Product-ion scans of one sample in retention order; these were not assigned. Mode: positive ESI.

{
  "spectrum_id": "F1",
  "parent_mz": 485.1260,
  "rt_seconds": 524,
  "masses": [84.0824, 133.0600, 133.1005, 219.1878, 222.1472, 255.1146, 327.9546, 358.3281, 365.1576, 381.1866, 386.2632, 407.9240, 469.3047, 485.1263],
  "heights": [2, 3, 2, 6, 3, 4, 2, 3, 4, 3, 4, 3, 3, 100]
}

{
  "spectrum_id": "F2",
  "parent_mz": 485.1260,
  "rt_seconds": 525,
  "masses": [80.0599, 88.0795, 127.0983, 148.9938, 215.0299, 219.1749, 220.1807, 235.1302, 287.9655, 316.2761, 317.1821, 344.7760, 476.7822, 485.1242],
  "heights": [4, 5, 6, 4, 5, 4, 5, 4, 5, 5, 4, 5, 6, 100]
}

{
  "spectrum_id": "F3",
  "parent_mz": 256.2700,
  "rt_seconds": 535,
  "masses": [71.0557, 74.0639, 83.0871, 84.0918, 85.1025, 88.0801, 91.0570, 93.0767, 95.0910, 100.0796, 102.0969, 116.0688, 116.1114, 172.1770],
  "heights": [7, 17, 7, 8, 7, 100, 8, 8, 13, 6, 47, 8, 27, 6]
}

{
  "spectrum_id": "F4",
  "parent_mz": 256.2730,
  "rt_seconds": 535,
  "masses": [93.0739, 97.1107, 100.0856, 102.0947, 110.1088, 116.1119, 119.0901, 122.0519, 130.1277, 140.0549, 144.1427, 147.1301, 157.1061, 198.0965],
  "heights": [26, 25, 26, 100, 22, 34, 20, 28, 23, 27, 98, 34, 27, 33]
}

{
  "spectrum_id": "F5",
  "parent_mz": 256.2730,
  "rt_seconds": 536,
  "masses": [71.0929, 74.0631, 81.0773, 88.0802, 95.0917, 102.0975, 109.1063, 116.1081, 121.1045, 130.1320, 144.1444, 145.1000, 156.9621, 186.1822],
  "heights": [18, 35, 11, 100, 40, 53, 16, 17, 21, 18, 12, 10, 10, 25]
}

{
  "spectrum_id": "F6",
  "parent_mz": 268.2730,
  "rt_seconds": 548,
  "masses": [79.0541, 84.0852, 86.1010, 87.1025, 95.0872, 98.0679, 112.0789, 140.1135, 142.1292, 156.1502, 170.1627, 258.9851, 260.9713, 268.2723],
  "heights": [1, 6, 78, 4, 1, 1, 1, 3, 2, 2, 2, 1, 1, 100]
}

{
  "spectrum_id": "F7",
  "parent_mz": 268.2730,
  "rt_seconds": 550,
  "masses": [69.0728, 81.0748, 84.0853, 86.1007, 87.1021, 95.0905, 109.1065, 112.0810, 140.1142, 142.1301, 145.0836, 156.1327, 170.1635, 268.2729],
  "heights": [1, 1, 3, 82, 6, 1, 2, 2, 3, 5, 1, 2, 1, 100]
}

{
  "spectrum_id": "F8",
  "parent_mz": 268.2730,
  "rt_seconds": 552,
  "masses": [84.0854, 85.1035, 86.1008, 95.0902, 124.1149, 140.1131, 141.0557, 141.1245, 142.1293, 156.1424, 157.1410, 170.1586, 212.0158, 268.2735],
  "heights": [4, 2, 76, 2, 2, 2, 2, 1, 4, 4, 2, 2, 4, 100]
}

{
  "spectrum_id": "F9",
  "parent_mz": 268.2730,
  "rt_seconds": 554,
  "masses": [81.0687, 84.0857, 86.1004, 91.0583, 127.1062, 140.1146, 156.9724, 170.9917, 181.1107, 184.1783, 189.1142, 192.9844, 193.1020, 268.2715],
  "heights": [7, 9, 58, 3, 4, 4, 4, 4, 4, 3, 4, 3, 8, 100]
}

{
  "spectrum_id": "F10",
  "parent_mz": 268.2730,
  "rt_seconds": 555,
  "masses": [86.1012, 87.1024, 102.0966, 105.0759, 107.0884, 112.0829, 139.9648, 156.1509, 157.9648, 166.9441, 211.1542, 258.8646, 268.2759],
  "heights": [70, 6, 10, 5, 11, 5, 5, 5, 5, 5, 5, 7, 100]
}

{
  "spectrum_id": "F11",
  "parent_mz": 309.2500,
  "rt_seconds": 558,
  "masses": [81.0688, 91.0561, 93.0739, 95.0899, 105.0740, 107.0924, 109.0712, 135.0486, 153.1298, 161.1053, 165.1332, 207.8841, 209.8800, 227.8938],
  "heights": [32, 36, 64, 57, 75, 50, 40, 50, 24, 100, 33, 22, 52, 23]
}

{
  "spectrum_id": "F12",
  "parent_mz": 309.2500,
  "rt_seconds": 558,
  "masses": [81.0768, 90.0553, 91.0590, 93.0734, 95.0895, 97.1077, 109.0689, 121.1082, 133.1067, 135.0475, 146.0791, 161.1026, 209.8775, 227.8877],
  "heights": [19, 17, 72, 49, 38, 16, 67, 20, 33, 87, 26, 100, 74, 47]
}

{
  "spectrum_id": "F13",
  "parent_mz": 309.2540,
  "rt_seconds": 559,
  "masses": [81.0744, 91.0576, 93.0753, 95.0916, 105.0736, 118.0829, 133.1093, 135.0488, 146.0822, 161.1029, 165.1366, 209.8845, 210.8837, 227.8909],
  "heights": [38, 32, 34, 23, 23, 22, 23, 40, 19, 100, 40, 58, 22, 24]
}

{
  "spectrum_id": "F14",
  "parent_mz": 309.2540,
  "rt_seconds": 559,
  "masses": [79.0585, 81.0757, 91.0581, 93.0777, 95.0549, 95.0902, 105.0737, 118.0798, 135.0502, 146.0779, 161.1020, 165.1359, 209.8654, 209.8827],
  "heights": [17, 30, 13, 14, 20, 38, 14, 19, 39, 23, 100, 28, 17, 84]
}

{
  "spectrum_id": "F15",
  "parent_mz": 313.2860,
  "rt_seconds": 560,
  "masses": [95.0897, 191.0101, 192.0118, 192.9886, 205.0236, 207.0387, 248.9957, 249.9966, 250.9721, 250.9984, 265.0262, 266.0293, 281.0602, 283.0508],
  "heights": [13, 50, 14, 21, 27, 63, 100, 12, 14, 12, 51, 24, 13, 14]
}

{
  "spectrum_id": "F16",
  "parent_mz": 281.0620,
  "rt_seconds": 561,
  "masses": [69.0762, 86.0661, 93.0742, 97.1031, 100.1114, 107.0909, 170.9301, 178.9566, 191.0104, 203.0195, 248.9986, 250.9821, 265.0322, 267.0308],
  "heights": [12, 9, 29, 14, 13, 12, 13, 22, 10, 10, 40, 100, 16, 10]
}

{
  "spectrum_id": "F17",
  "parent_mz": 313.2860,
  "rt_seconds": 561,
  "masses": [73.0491, 191.0107, 192.9894, 205.0256, 207.0404, 209.0207, 221.0262, 248.9983, 249.9991, 250.9836, 265.0288, 266.0339, 267.0070, 281.0586],
  "heights": [15, 54, 20, 24, 41, 16, 12, 100, 21, 26, 55, 12, 11, 23]
}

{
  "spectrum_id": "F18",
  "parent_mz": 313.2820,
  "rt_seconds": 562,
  "masses": [73.0521, 191.0091, 192.0098, 192.9852, 205.0241, 207.0403, 248.9973, 249.9990, 250.9822, 265.0288, 266.0266, 267.0132, 281.0611, 282.0569],
  "heights": [12, 39, 13, 12, 13, 50, 100, 26, 15, 67, 14, 20, 31, 14]
}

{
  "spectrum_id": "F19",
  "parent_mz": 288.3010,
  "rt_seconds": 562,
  "masses": [70.0650, 70.0907, 88.0804, 106.0898, 133.0225, 179.0051, 203.0163, 205.0241, 248.9974, 249.9988, 252.9704, 267.0027, 267.9991, 270.2909],
  "heights": [9, 11, 7, 15, 10, 26, 8, 37, 100, 14, 9, 9, 15, 8]
}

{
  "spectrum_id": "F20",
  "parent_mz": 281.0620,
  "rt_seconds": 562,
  "masses": [69.0734, 79.0590, 81.0739, 83.0901, 93.0750, 95.0893, 97.0694, 97.1046, 107.0901, 121.1050, 178.9706, 191.0089, 205.0265, 248.9975],
  "heights": [79, 67, 88, 82, 65, 78, 43, 49, 74, 65, 37, 47, 40, 100]
}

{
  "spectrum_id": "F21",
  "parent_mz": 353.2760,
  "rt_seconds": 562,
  "masses": [69.0790, 83.0981, 99.0683, 121.0659, 132.0977, 139.1170, 207.0364, 209.1431, 220.0446, 232.9785, 248.9952, 265.0275, 267.0015, 281.0592],
  "heights": [16, 17, 24, 18, 15, 18, 33, 15, 15, 22, 88, 100, 15, 49]
}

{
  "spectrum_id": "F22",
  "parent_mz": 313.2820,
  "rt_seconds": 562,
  "masses": [73.0513, 95.0886, 191.0067, 192.9838, 205.0248, 207.0393, 209.0202, 248.9959, 249.9963, 250.9768, 250.9935, 265.0294, 266.0282, 281.0617],
  "heights": [19, 11, 39, 14, 15, 45, 9, 100, 22, 19, 11, 53, 9, 22]
}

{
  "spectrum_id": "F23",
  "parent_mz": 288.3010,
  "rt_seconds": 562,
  "masses": [70.0680, 88.0811, 102.0963, 106.0912, 179.0001, 180.0067, 203.0065, 205.0237, 206.0285, 211.0031, 222.9718, 248.9971, 249.9895, 250.9821],
  "heights": [14, 41, 20, 24, 14, 10, 34, 43, 11, 27, 16, 100, 35, 10]
}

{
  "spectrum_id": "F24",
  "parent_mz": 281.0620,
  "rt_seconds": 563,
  "masses": [107.0902, 114.0926, 121.1049, 135.1215, 149.1405, 178.9667, 203.0041, 205.0216, 222.9424, 240.2723, 248.9962, 249.9863, 250.9771, 252.9579],
  "heights": [48, 77, 44, 24, 44, 36, 22, 40, 40, 43, 100, 41, 35, 45]
}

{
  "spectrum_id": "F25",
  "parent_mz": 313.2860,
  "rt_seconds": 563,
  "masses": [191.0105, 192.0096, 192.9889, 205.0288, 207.0423, 209.0197, 225.0511, 248.9958, 249.9980, 250.9726, 265.0305, 267.0132, 281.0575, 282.0549],
  "heights": [45, 8, 11, 13, 37, 12, 11, 100, 23, 21, 65, 8, 19, 11]
}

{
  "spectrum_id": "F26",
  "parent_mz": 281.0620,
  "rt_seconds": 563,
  "masses": [67.0591, 69.0742, 72.0846, 79.0580, 81.0741, 83.0901, 91.0575, 93.0742, 95.0887, 97.0685, 97.1047, 107.0897, 121.1058, 135.1220],
  "heights": [35, 67, 31, 71, 44, 99, 52, 100, 68, 42, 71, 50, 32, 44]
}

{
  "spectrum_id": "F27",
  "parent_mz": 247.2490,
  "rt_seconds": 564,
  "masses": [83.0656, 91.0603, 93.0736, 121.0790, 121.1013, 124.0925, 132.9081, 146.9077, 148.0923, 176.9957, 191.0082, 207.0436, 209.0229, 210.1064],
  "heights": [11, 13, 25, 13, 19, 100, 14, 8, 9, 12, 65, 10, 12, 12]
}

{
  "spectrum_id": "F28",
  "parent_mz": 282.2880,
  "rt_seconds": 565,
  "masses": [67.0582, 69.0738, 79.0584, 81.0736, 83.0897, 91.0593, 93.0729, 95.0901, 97.0698, 97.1054, 100.0812, 107.0904, 109.1066, 111.0853],
  "heights": [34, 78, 59, 48, 95, 36, 77, 100, 38, 76, 29, 59, 45, 41]
}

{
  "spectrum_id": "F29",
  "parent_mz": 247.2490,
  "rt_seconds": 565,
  "masses": [77.0388, 93.0742, 111.0750, 119.0031, 124.0913, 125.0961, 132.9084, 148.0865, 165.1202, 176.9930, 191.0084, 192.9819, 207.0387, 208.0458],
  "heights": [12, 32, 9, 9, 100, 14, 9, 10, 9, 10, 73, 9, 30, 9]
}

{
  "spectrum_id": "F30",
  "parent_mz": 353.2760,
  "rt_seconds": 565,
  "masses": [77.0417, 81.0727, 91.0581, 93.0732, 95.0889, 97.0537, 99.0683, 105.0750, 106.0772, 107.0887, 109.0688, 121.1042, 133.1097, 165.1323],
  "heights": [40, 49, 48, 42, 70, 28, 37, 26, 27, 68, 78, 44, 28, 100]
}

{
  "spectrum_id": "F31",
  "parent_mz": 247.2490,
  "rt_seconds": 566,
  "masses": [79.0562, 81.0764, 90.0393, 91.0587, 95.0904, 107.0893, 115.0595, 124.0913, 148.0946, 149.9218, 163.9402, 185.9373, 191.0052, 208.0389],
  "heights": [7, 8, 9, 8, 8, 6, 8, 100, 20, 9, 7, 9, 46, 9]
}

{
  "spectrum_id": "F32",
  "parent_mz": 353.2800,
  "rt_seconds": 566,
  "masses": [79.0589, 81.0727, 91.0595, 93.0738, 95.0519, 95.0891, 97.0514, 97.0697, 99.0647, 107.0895, 109.0703, 117.0727, 165.1346, 211.8932],
  "heights": [44, 38, 14, 60, 14, 47, 13, 14, 13, 21, 44, 12, 100, 13]
}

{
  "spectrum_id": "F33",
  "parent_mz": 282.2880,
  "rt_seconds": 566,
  "masses": [67.0602, 69.0735, 79.0588, 81.0745, 83.0908, 86.0635, 91.0589, 93.0750, 95.0893, 97.0696, 97.1048, 107.0902, 109.1054, 121.1037],
  "heights": [28, 76, 59, 100, 99, 31, 52, 99, 82, 50, 58, 57, 26, 26]
}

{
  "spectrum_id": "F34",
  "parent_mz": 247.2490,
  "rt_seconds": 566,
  "masses": [67.0520, 77.0446, 81.0698, 93.0664, 94.0693, 107.0624, 119.0871, 124.0925, 125.0956, 129.0252, 148.0950, 149.0964, 191.0102, 209.0259],
  "heights": [14, 6, 6, 14, 8, 13, 8, 100, 37, 6, 11, 6, 13, 13]
}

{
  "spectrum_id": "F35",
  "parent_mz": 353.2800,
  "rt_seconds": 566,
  "masses": [77.0394, 79.0593, 81.0740, 83.0897, 91.0582, 93.0712, 95.0539, 95.0897, 105.0732, 109.0703, 165.1364, 207.1361, 251.1893, 291.2462],
  "heights": [29, 40, 62, 36, 48, 48, 33, 41, 36, 80, 100, 42, 27, 31]
}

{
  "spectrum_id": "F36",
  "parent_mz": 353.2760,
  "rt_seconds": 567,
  "masses": [69.0733, 79.0618, 81.0735, 91.0595, 93.0748, 95.0910, 105.0740, 107.0921, 109.0702, 119.0881, 133.1081, 135.1216, 165.1346, 171.9966],
  "heights": [18, 16, 54, 25, 40, 60, 22, 16, 30, 15, 14, 12, 100, 15]
}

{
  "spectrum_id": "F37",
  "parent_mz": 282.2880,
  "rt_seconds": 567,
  "masses": [69.0730, 79.0590, 81.0744, 83.0900, 91.0601, 93.0734, 95.0920, 97.0686, 97.1093, 100.0781, 107.0898, 121.1056, 135.1214, 248.9976],
  "heights": [36, 100, 74, 59, 39, 25, 46, 26, 21, 21, 32, 36, 27, 16]
}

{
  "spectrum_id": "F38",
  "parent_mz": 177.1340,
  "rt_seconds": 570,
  "masses": [77.0426, 79.0582, 91.0579, 103.0584, 104.0666, 105.0750, 107.0537, 115.0596, 117.0738, 119.0906, 122.0786, 128.0668, 129.0750, 133.1070],
  "heights": [29, 14, 100, 14, 12, 61, 31, 32, 46, 67, 17, 19, 13, 16]
}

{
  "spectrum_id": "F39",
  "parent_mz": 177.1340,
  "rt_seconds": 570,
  "masses": [77.0420, 79.0591, 91.0580, 103.0589, 104.0669, 105.0741, 107.0538, 115.0589, 117.0747, 118.0776, 119.0899, 122.0772, 128.0662, 147.0850],
  "heights": [26, 10, 100, 26, 11, 51, 19, 27, 25, 8, 64, 13, 15, 11]
}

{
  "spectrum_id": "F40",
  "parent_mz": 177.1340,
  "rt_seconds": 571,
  "masses": [77.0413, 78.0504, 79.0587, 91.0586, 103.0583, 104.0637, 105.0744, 107.0535, 115.0570, 117.0751, 119.0902, 122.0766, 129.0739, 133.1053],
  "heights": [15, 9, 10, 100, 24, 11, 33, 21, 18, 15, 57, 27, 12, 20]
}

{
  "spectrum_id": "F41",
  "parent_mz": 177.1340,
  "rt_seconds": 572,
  "masses": [77.0426, 79.0572, 91.0583, 93.0746, 103.0604, 105.0726, 115.0581, 116.0655, 117.0747, 119.0925, 122.0824, 129.0758, 135.0858, 137.1019],
  "heights": [43, 17, 84, 23, 31, 77, 42, 20, 33, 100, 18, 20, 16, 22]
}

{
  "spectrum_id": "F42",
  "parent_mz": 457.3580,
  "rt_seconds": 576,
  "masses": [88.0265, 91.0581, 105.0783, 127.1021, 145.1067, 165.1288, 194.2106, 232.2069, 352.8390, 399.3365, 399.8467, 434.9131, 457.3612],
  "heights": [3, 3, 3, 3, 3, 6, 3, 3, 4, 3, 3, 3, 100]
}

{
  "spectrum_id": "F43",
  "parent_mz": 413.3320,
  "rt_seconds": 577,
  "masses": [69.0748, 88.0239, 90.0203, 91.0588, 93.0729, 100.0800, 114.0867, 116.0516, 148.1314, 150.0546, 254.0042, 254.2541, 413.3362],
  "heights": [6, 37, 6, 6, 8, 6, 8, 45, 15, 6, 6, 10, 100]
}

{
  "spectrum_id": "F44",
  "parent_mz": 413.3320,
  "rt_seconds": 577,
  "masses": [87.0329, 88.0228, 97.1068, 116.0577, 125.9569, 143.0774, 145.0943, 172.1246, 189.2254, 234.0729, 245.2002, 264.8513, 270.2461, 285.3084],
  "heights": [24, 42, 36, 48, 63, 30, 24, 58, 25, 64, 25, 100, 26, 23]
}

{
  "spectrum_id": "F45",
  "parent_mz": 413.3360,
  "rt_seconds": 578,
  "masses": [71.9844, 79.0590, 88.0242, 88.0334, 93.0762, 99.0629, 103.0632, 113.0826, 116.0571, 136.0606, 155.0716, 299.2587, 331.3115, 413.3310],
  "heights": [5, 5, 8, 4, 6, 6, 9, 6, 22, 6, 5, 8, 6, 100]
}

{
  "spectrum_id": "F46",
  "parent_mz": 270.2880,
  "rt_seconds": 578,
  "masses": [85.1064, 86.0601, 86.0677, 88.0809, 91.0304, 102.0921, 105.0528, 116.1116, 177.0716, 189.0259, 227.2324, 232.0797, 264.1155, 270.2873],
  "heights": [6, 10, 7, 12, 6, 36, 11, 23, 7, 6, 7, 7, 14, 100]
}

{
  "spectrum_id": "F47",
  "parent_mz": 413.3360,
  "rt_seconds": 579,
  "masses": [97.1072, 116.0584, 123.1184, 144.0865, 147.1217, 172.1234, 182.1968, 205.0884, 241.2796, 248.1348, 260.1467, 289.1580, 321.2717, 413.3355],
  "heights": [11, 17, 4, 6, 5, 28, 4, 7, 5, 5, 4, 4, 4, 100]
}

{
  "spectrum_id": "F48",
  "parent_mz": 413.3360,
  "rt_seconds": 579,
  "masses": [59.9977, 88.0223, 98.0490, 99.0653, 116.0600, 158.1069, 208.0777, 220.9992, 221.0476, 253.2288, 268.0348, 292.8633, 317.3328, 413.3374],
  "heights": [4, 5, 5, 9, 9, 5, 6, 5, 6, 6, 5, 7, 7, 100]
}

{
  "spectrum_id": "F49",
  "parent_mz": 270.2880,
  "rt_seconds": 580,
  "masses": [84.0876, 86.0653, 88.0805, 95.0881, 102.0990, 103.0892, 104.0950, 116.1109, 117.0712, 130.1310, 154.8836, 171.0708, 172.1856, 270.2866],
  "heights": [4, 9, 30, 8, 53, 14, 10, 5, 11, 5, 4, 6, 4, 100]
}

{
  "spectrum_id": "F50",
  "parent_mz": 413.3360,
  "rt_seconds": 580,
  "masses": [73.0502, 88.0259, 99.0703, 112.0813, 116.0597, 148.0268, 156.1428, 194.0688, 205.1084, 210.1981, 211.9666, 283.2725, 369.1339, 413.3362],
  "heights": [3, 6, 3, 3, 20, 3, 5, 3, 3, 3, 3, 5, 4, 100]
}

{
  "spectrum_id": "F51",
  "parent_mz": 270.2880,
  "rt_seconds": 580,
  "masses": [91.0614, 112.1122, 116.1132, 129.0765, 130.1270, 135.1230, 147.0828, 150.0746, 157.9658, 172.1130, 214.1294, 246.8611, 258.1369, 270.2877],
  "heights": [6, 6, 19, 6, 13, 6, 6, 7, 7, 10, 8, 6, 6, 100]
}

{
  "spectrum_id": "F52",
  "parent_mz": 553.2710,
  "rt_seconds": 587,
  "masses": [81.0748, 188.9955, 198.1489, 198.9557, 262.2514, 287.0963, 370.2357, 419.1943, 420.2162, 428.0244, 429.3029, 471.0420, 506.2424, 553.2689],
  "heights": [1, 1, 2, 1, 1, 1, 1, 14, 1, 1, 1, 3, 1, 100]
}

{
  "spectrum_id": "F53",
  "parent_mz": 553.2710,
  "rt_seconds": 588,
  "masses": [93.0755, 146.0977, 149.1412, 303.2156, 332.1715, 352.1896, 404.9955, 419.1935, 420.1718, 420.2021, 438.4761, 448.3709, 484.4751, 553.2728],
  "heights": [2, 1, 1, 1, 1, 1, 1, 11, 1, 1, 1, 1, 1, 100]
}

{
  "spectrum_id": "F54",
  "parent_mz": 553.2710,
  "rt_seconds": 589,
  "masses": [99.0486, 157.0627, 219.0802, 285.1105, 311.3042, 405.1568, 415.2546, 419.1954, 420.2034, 465.7699, 482.7969, 512.1777, 537.8950, 553.2733],
  "heights": [1, 1, 1, 2, 2, 4, 1, 16, 1, 1, 1, 1, 1, 100]
}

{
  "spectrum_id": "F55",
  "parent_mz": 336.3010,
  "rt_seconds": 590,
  "masses": [72.0482, 79.0578, 81.0737, 83.0896, 91.0567, 93.0727, 95.0570, 95.0915, 109.0710, 119.0906, 121.1057, 133.1056, 147.1173, 165.1340],
  "heights": [68, 22, 33, 38, 21, 22, 25, 100, 42, 30, 41, 24, 27, 39]
}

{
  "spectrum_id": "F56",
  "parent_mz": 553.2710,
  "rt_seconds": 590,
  "masses": [93.0724, 135.0889, 166.0955, 216.1113, 268.3052, 285.1262, 311.2948, 419.1968, 419.2506, 419.3194, 420.2056, 439.9540, 513.2354, 553.2712],
  "heights": [1, 2, 2, 3, 2, 1, 2, 10, 2, 2, 5, 3, 2, 100]
}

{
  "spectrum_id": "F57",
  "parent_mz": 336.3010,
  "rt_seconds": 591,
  "masses": [69.0709, 72.0473, 77.0435, 81.0752, 95.0893, 105.0732, 109.0709, 109.1065, 123.1216, 131.0858, 142.1283, 165.1359, 178.0699, 238.2222],
  "heights": [30, 55, 41, 71, 76, 40, 37, 28, 36, 35, 26, 100, 25, 32]
}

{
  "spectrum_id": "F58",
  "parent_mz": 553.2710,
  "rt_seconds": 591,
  "masses": [93.0790, 124.0970, 201.2372, 244.1105, 288.7994, 331.8564, 384.3701, 401.9221, 419.1945, 438.7580, 466.1351, 474.9420, 516.7942, 553.2760],
  "heights": [2, 3, 3, 2, 2, 3, 2, 7, 21, 2, 3, 2, 3, 100]
}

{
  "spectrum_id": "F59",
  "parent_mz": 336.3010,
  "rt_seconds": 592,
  "masses": [69.0729, 72.0508, 79.0559, 81.0726, 91.0600, 93.0756, 95.0881, 97.0725, 105.0740, 107.0904, 109.1037, 121.1024, 165.1329, 210.1121],
  "heights": [31, 47, 41, 59, 51, 63, 100, 32, 59, 86, 60, 51, 59, 32]
}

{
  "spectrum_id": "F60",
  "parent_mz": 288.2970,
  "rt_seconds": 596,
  "masses": [70.0695, 71.0900, 88.0776, 95.0958, 102.0892, 106.0911, 138.9505, 152.1299, 199.9470, 200.9049, 226.2541, 244.1375, 272.2867, 288.2948],
  "heights": [9, 4, 100, 7, 10, 15, 5, 10, 10, 11, 5, 7, 7, 30]
}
